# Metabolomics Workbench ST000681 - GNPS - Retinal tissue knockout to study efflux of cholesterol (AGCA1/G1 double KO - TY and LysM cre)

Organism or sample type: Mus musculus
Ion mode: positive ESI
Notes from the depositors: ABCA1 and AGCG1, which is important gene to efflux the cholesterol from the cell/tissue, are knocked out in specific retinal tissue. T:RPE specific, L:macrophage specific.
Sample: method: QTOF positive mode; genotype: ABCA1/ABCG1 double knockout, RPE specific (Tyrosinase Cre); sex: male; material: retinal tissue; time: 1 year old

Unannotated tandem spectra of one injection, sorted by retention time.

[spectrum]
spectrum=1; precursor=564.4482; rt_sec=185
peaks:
[159.0650, 18]
[309.2820, 7]
[327.2910, 8]
[345.2936, 5]
[367.2814, 100]
[381.3017, 24]
[402.3577, 12]
[441.3295, 5]
[518.3787, 17]
[564.4429, 7]

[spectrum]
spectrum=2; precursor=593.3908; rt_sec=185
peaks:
[159.0651, 12]
[309.2719, 11]
[363.1717, 10]
[367.2817, 100]
[381.3018, 35]
[402.3592, 17]
[419.2391, 10]
[441.3182, 15]
[518.3693, 21]
[564.4426, 22]

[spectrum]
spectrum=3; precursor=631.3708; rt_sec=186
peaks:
[59.0631, 16]
[309.2769, 12]
[363.1740, 23]
[367.2813, 75]
[381.3015, 23]
[402.3555, 13]
[518.3743, 14]
[564.4449, 12]
[593.3710, 97]
[631.3744, 100]

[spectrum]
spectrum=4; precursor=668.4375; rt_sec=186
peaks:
[309.2797, 7]
[327.2161, 10]
[363.1718, 10]
[367.2823, 47]
[381.3031, 7]
[518.3671, 8]
[593.3697, 52]
[631.3765, 100]
[631.4722, 17]
[668.4456, 21]

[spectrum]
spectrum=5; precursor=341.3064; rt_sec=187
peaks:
[59.0622, 9]
[85.0664, 5]
[149.0242, 12]
[335.1257, 100]
[335.2378, 6]
[335.2591, 8]
[341.3102, 16]

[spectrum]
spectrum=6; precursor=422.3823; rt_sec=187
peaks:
[301.1440, 14]
[335.1204, 7]
[341.0905, 9]
[341.2374, 49]
[351.3076, 100]
[358.3665, 23]
[359.2435, 11]
[383.2535, 37]
[383.3261, 57]
[405.3616, 12]

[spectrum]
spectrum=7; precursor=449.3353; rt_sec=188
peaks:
[59.0634, 26]
[323.2253, 12]
[341.2354, 100]
[351.3072, 28]
[359.2456, 32]
[367.2798, 23]
[383.2536, 17]
[383.3262, 21]
[424.3451, 9]
[449.3286, 13]

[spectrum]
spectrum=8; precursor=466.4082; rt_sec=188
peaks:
[323.2239, 15]
[341.2351, 100]
[351.3084, 28]
[359.2468, 29]
[367.2823, 43]
[383.2487, 19]
[383.3300, 27]
[405.3542, 14]
[449.2874, 16]
[449.3479, 48]

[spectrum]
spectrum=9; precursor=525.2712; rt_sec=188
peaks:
[341.2377, 100]
[342.2402, 16]
[351.3064, 21]
[359.2482, 37]
[367.2832, 46]
[383.2623, 30]
[383.3296, 33]
[449.2774, 29]
[449.3453, 48]
[466.3272, 21]

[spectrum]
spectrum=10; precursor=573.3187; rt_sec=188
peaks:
[341.2367, 100]
[351.3125, 26]
[359.2502, 34]
[367.2862, 46]
[449.2778, 50]
[449.3669, 69]
[466.3003, 27]
[466.3387, 27]
[525.2512, 30]
[525.3677, 64]

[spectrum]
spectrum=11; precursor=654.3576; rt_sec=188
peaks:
[219.1750, 100]
[580.3752, 5]
[581.2369, 8]
[597.4006, 39]
[637.3063, 26]

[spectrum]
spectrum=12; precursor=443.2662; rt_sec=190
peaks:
[309.2126, 5]
[323.2246, 9]
[327.2188, 22]
[341.2371, 58]
[345.2295, 9]
[359.2465, 17]
[369.2890, 100]
[383.2481, 10]
[405.3359, 5]
[443.2666, 45]
